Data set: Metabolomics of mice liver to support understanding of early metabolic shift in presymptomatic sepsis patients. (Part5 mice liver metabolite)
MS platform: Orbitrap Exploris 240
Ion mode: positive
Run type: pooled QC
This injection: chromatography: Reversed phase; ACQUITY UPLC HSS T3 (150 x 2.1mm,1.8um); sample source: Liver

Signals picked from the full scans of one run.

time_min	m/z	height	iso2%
10.75	683.424	4.0e5	-
10.78	661.411	5.1e5	-
10.78	601.472	1.8e5	-
10.82	639.398	5.4e5	-
10.82	576.378	3.2e5	-
10.83	496.421	6.4e5	-
10.85	617.385	6.9e5	-
10.85	368.425	3.3e5	-
10.85	716.516	1.3e5	-
10.86	281.247	1.4e5	-
10.86	469.393	1.3e5	-
10.87	336.326	3.3e5	-
10.87	485.356	1.3e5	-
10.88	595.372	9.2e5	-
10.88	424.363	3.5e5	-
10.88	463.343	1.6e5	-
10.89	380.337	1.7e5	-
10.91	573.359	9.8e5	-
10.91	441.330	1.5e5	-
10.92	628.463	2.1e5	-
10.93	540.447	3.8e5	-
10.94	551.345	9.4e5	-
10.94	620.404	1.8e5	-
10.97	399.359	5.0e5	-
10.97	776.573	1.5e5	-
10.98	529.332	7.5e5	-
10.98	397.304	1.3e5	-
10.99	468.290	1.3e5	-
11.00	732.547	3.1e5	-
11.02	507.319	6.1e5	-
11.03	253.214	6.2e5	-
11.03	255.232	3.9e5	-
11.03	584.473	1.9e5	-
11.03	237.221	1.7e5	-
11.04	688.521	4.4e5	-
11.05	952.579	1.8e5	-
11.05	470.351	1.2e5	-
11.06	644.495	6.3e5	-
11.06	485.306	3.9e5	-
11.06	716.516	1.3e5	-
11.07	496.385	2.2e5	-
11.08	413.266	1.0e6	-
11.08	71.086	2.4e5	-
11.09	600.468	7.9e5	-
11.09	496.340	5.5e5	-
11.09	908.552	3.3e5	-
11.10	429.240	2.1e5	-
11.10	672.490	1.8e5	-
11.10	452.358	1.3e5	-
11.10	708.456	1.3e5	-
11.10	463.293	1.3e5	-
11.11	556.442	9.7e5	-
11.11	312.362	2.0e5	-
11.14	864.526	3.7e5	-
11.14	358.368	1.9e5	-
11.15	512.416	1.1e6	-
11.18	468.390	1.4e6	-
11.18	820.500	4.9e5	-
11.19	292.285	3.3e5	-
11.19	297.241	2.0e5	-
11.20	424.363	1.2e6	7
11.20	659.288	3.3e5	-
11.20	584.437	2.8e5	-
11.20	637.305	2.5e5	-
11.20	675.262	1.3e5	-
11.21	380.337	1.0e6	-
11.21	363.311	5.6e5	-
11.21	776.473	4.1e5	-
11.21	512.316	1.3e5	-
11.22	319.284	9.0e5	-
11.22	336.311	6.4e5	-
11.23	540.411	2.5e5	-
11.26	732.448	3.5e5	-
11.28	269.248	3.2e5	-
11.29	556.342	1.4e5	-
11.29	665.460	1.2e5	-
11.31	688.421	2.9e5	-
11.31	280.263	2.4e5	-
11.32	644.395	2.7e5	-
11.32	601.373	1.4e5	-
11.33	600.369	1.7e5	-
11.34	349.237	1.7e5	-
11.34	790.588	1.5e5	-
11.38	404.311	1.2e5	-
11.39	746.563	3.0e5	-
11.41	289.274	2.3e5	-
11.41	686.440	1.6e5	-
11.43	702.537	4.6e5	-
11.44	678.338	4.8e5	-
11.45	661.312	2.9e5	-
11.49	658.510	6.5e5	-
11.51	698.264	9.9e5	-
11.51	614.484	8.4e5	-
11.51	553.408	5.4e5	-
11.52	513.415	1.6e5	-
11.54	660.308	9.3e5	-
11.55	570.458	9.2e5	8
11.55	548.452	2.4e5	-
11.55	684.297	1.2e5	-
11.57	526.431	1.0e6	-
11.60	522.355	1.6e5	-
11.61	483.409	2.7e5	-
11.61	700.263	1.4e5	-
11.65	482.405	8.4e5	-
11.65	438.379	6.1e5	-
11.65	237.221	1.3e5	-
11.66	255.232	4.4e5	-
11.66	371.363	2.5e5	-
11.66	377.326	1.4e5	-
11.67	272.258	2.3e5	-
11.67	704.578	1.3e5	-
11.68	315.253	4.7e5	-
11.72	372.319	2.9e5	-
11.72	340.358	1.9e5	-
11.73	691.351	1.7e5	-
11.74	427.378	2.4e5	-
11.74	402.358	1.2e5	-
11.75	371.316	1.1e6	-
11.75	371.101	4.1e5	-
11.75	504.442	1.7e5	-
11.75	694.496	1.6e5	-
11.75	537.149	1.5e5	-
11.76	554.176	7.6e5	33
11.76	683.294	6.7e5	-
11.76	393.298	2.7e5	-
11.76	703.540	1.6e5	-
11.76	270.316	1.5e5	-
11.78	735.574	1.4e5	-
11.79	658.510	5.1e5	-
11.80	703.575	2.9e5	-
11.81	615.487	2.6e5	-
11.82	369.384	2.1e5	-
11.85	430.389	6.4e5	-
11.86	570.458	8.0e5	-
11.89	526.431	8.9e5	-
11.89	699.267	3.4e5	-
11.91	377.229	2.4e5	-
11.93	482.405	7.3e5	-
11.93	270.279	1.6e5	-
11.96	686.505	1.8e5	-
11.97	642.479	2.6e5	-
11.98	377.326	1.3e5	-
11.99	485.811	1.2e6	-
11.99	503.822	5.9e5	-
11.99	87.083	4.7e5	-
11.99	507.794	3.5e5	-
11.99	471.796	3.0e5	-
11.99	521.773	2.9e5	-
11.99	294.920	2.9e5	-
11.99	470.812	2.9e5	-
11.99	734.570	2.8e5	-
11.99	394.353	2.6e5	-
11.99	388.394	2.6e5	-
11.99	474.401	1.4e5	-
12.00	300.290	4.0e5	-
12.00	533.280	1.5e5	-
12.04	598.453	2.9e5	-
12.08	554.429	3.5e5	-
12.12	388.342	1.6e5	-
12.15	702.537	1.4e5	-
12.16	510.400	3.0e5	-
12.19	278.245	8.5e5	-
12.21	658.510	2.1e5	-
12.21	344.316	1.8e5	-
12.23	473.399	4.9e5	-
12.23	466.374	2.2e5	-
12.23	686.505	1.3e5	-
12.25	614.484	2.3e5	-
12.28	570.458	2.7e5	-
12.28	297.279	1.8e5	-
12.31	609.381	1.3e5	-
12.32	526.432	3.1e5	-
12.33	642.479	2.0e5	-
12.34	491.429	6.1e5	-
12.37	482.405	2.8e5	-
12.39	598.453	2.4e5	-
12.41	385.379	1.7e5	-
12.42	438.379	2.7e5	-
12.42	439.379	2.1e5	-
12.43	289.274	2.9e5	-
12.44	479.371	3.6e5	-
12.44	87.084	2.1e5	-
12.44	394.353	1.8e5	-
12.45	554.429	2.5e5	-
12.45	427.303	1.7e5	-
12.46	333.300	2.4e5	-
12.46	350.327	2.3e5	-
12.48	348.275	2.7e5	-
12.54	510.400	1.9e5	-
12.59	466.374	1.5e5	-
12.60	716.553	1.2e5	-
12.67	672.526	2.2e5	-
12.73	628.499	3.2e5	-
12.77	470.812	1.3e5	-
12.78	584.473	4.1e5	-
12.81	540.447	4.3e5	-
12.82	471.796	2.0e5	-
12.82	521.773	1.7e5	-
12.85	807.573	2.4e5	-
12.87	496.421	4.3e5	-
